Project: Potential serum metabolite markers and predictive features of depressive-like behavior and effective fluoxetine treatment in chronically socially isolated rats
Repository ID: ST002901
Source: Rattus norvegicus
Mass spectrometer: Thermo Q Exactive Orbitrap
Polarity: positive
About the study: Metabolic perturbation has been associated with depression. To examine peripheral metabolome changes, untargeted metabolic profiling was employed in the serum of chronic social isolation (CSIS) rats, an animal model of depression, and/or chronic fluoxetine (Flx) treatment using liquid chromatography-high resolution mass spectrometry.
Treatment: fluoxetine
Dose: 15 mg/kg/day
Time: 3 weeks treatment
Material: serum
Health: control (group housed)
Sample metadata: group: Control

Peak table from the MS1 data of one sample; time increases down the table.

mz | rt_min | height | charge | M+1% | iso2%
154.005 | 20.17 | 3.0e4 | - | - | -
130.159 | 20.22 | 5.4e5 | - | - | -
122.547 | 20.22 | 3.2e5 | - | - | -
102.034 | 20.22 | 3.0e5 | - | - | -
83.069 | 20.22 | 6.2e4 | - | - | -
83.080 | 20.22 | 4.1e4 | - | - | -
169.016 | 20.22 | 3.8e4 | - | - | -
238.115 | 20.22 | 3.6e4 | - | - | -
167.022 | 20.22 | 3.0e4 | - | - | -
237.999 | 20.22 | 2.3e4 | - | - | -
153.102 | 20.22 | 2.0e4 | - | - | -
145.049 | 20.22 | 2.0e4 | - | - | -
111.039 | 20.22 | 1.9e4 | - | - | -
238.027 | 20.34 | 2.8e4 | - | - | -
134.071 | 20.34 | 2.3e4 | - | - | -
64.016 | 20.39 | 8.4e5 | - | - | -
103.123 | 20.39 | 2.2e5 | - | - | -
60.056 | 20.45 | 2.4e5 | - | - | -
174.081 | 20.50 | 2.3e4 | - | - | -
83.075 | 20.50 | 2.0e4 | - | - | -
172.133 | 20.50 | 1.9e4 | - | - | -
146.165 | 20.56 | 8.3e5 | - | - | -
84.057 | 20.56 | 4.1e5 | - | - | -
141.113 | 20.56 | 2.7e5 | - | - | -
189.073 | 20.56 | 6.5e4 | - | - | -
332.947 | 20.56 | 2.7e4 | - | - | -
133.086 | 20.56 | 2.0e4 | - | - | -
165.112 | 20.61 | 2.0e4 | - | - | -
132.102 | 20.67 | 8.0e5 | - | - | -
114.066 | 20.67 | 6.4e5 | - | - | -
83.068 | 20.67 | 8.8e4 | - | - | -
83.051 | 20.67 | 7.3e4 | - | - | -
388.341 | 20.67 | 4.0e4 | - | - | -
136.048 | 20.67 | 2.2e4 | - | - | -
218.138 | 20.67 | 2.0e4 | - | - | -
274.139 | 20.72 | 7.2e4 | - | - | -
77.070 | 20.72 | 3.2e4 | - | - | -
215.125 | 20.72 | 2.7e4 | - | - | -
187.126 | 20.72 | 2.0e4 | - | - | -
74.095 | 20.83 | 3.5e4 | - | - | -
102.055 | 20.99 | 2.5e5 | - | - | -
140.001 | 21.05 | 5.2e4 | - | - | -
104.105 | 21.05 | 4.7e4 | - | - | -
218.161 | 21.05 | 3.9e4 | - | - | -
96.057 | 21.05 | 2.0e4 | - | - | -
64.016 | 21.10 | 7.4e5 | - | - | -
61.040 | 21.27 | 1.0e6 | - | - | -
118.086 | 21.38 | 1.5e6 | - | - | -
72.081 | 21.38 | 1.4e6 | 1 | 7 | -
144.982 | 21.38 | 6.2e5 | - | - | -
124.039 | 21.38 | 2.0e5 | - | - | -
138.055 | 21.38 | 4.6e4 | - | - | -
168.102 | 21.38 | 2.3e4 | - | - | -
392.286 | 21.38 | 2.2e4 | - | - | -
84.081 | 21.44 | 9.9e5 | - | - | -
64.016 | 21.44 | 9.1e5 | - | - | -
105.042 | 21.44 | 8.8e5 | - | - | -
132.102 | 21.44 | 8.0e5 | - | - | -
123.055 | 21.44 | 7.6e5 | - | - | -
125.015 | 21.44 | 6.2e5 | - | - | -
130.159 | 21.44 | 5.6e5 | - | - | -
166.041 | 21.44 | 5.4e5 | - | - | -
84.057 | 21.44 | 4.5e5 | - | - | -
83.058 | 21.44 | 3.7e5 | - | - | -
141.113 | 21.44 | 3.3e5 | - | - | -
195.122 | 21.44 | 3.2e5 | - | - | -
102.055 | 21.44 | 3.0e5 | 1 | 6 | -
114.091 | 21.44 | 2.8e5 | - | - | -
151.096 | 21.44 | 2.6e5 | - | - | -
79.029 | 21.44 | 2.2e5 | - | - | -
61.029 | 21.44 | 2.1e5 | - | - | -
225.086 | 21.44 | 2.0e5 | - | - | -
168.123 | 21.44 | 1.4e5 | - | - | -
355.154 | 21.44 | 1.4e5 | 1 | 13 | -
135.003 | 21.44 | 1.2e5 | - | - | -
69.045 | 21.44 | 1.2e5 | - | - | -
212.149 | 21.44 | 8.5e4 | - | - | -
138.091 | 21.44 | 6.6e4 | - | - | -
199.180 | 21.44 | 5.7e4 | - | - | -
171.138 | 21.44 | 5.7e4 | - | - | -
209.138 | 21.44 | 4.5e4 | - | - | -
165.010 | 21.44 | 3.9e4 | - | - | -
128.062 | 21.44 | 3.4e4 | - | - | -
137.071 | 21.44 | 3.4e4 | - | - | -
238.082 | 21.44 | 3.3e4 | - | - | -
139.086 | 21.44 | 3.2e4 | - | - | -
103.086 | 21.44 | 3.0e4 | - | - | -
269.210 | 21.44 | 2.8e4 | - | - | -
168.065 | 21.44 | 2.7e4 | - | - | -
257.303 | 21.44 | 2.5e4 | - | - | -
108.057 | 21.44 | 2.1e4 | - | - | -
380.255 | 21.44 | 2.1e4 | - | - | -
210.112 | 21.44 | 2.0e4 | - | - | -
236.164 | 21.44 | 2.0e4 | - | - | -
144.982 | 21.49 | 7.1e5 | - | - | -
123.091 | 21.49 | 2.5e4 | - | - | -
153.032 | 21.49 | 1.9e4 | - | - | -
286.237 | 21.49 | 1.9e4 | - | - | -
118.086 | 21.60 | 1.2e6 | - | - | -
123.055 | 21.60 | 6.7e5 | - | - | -
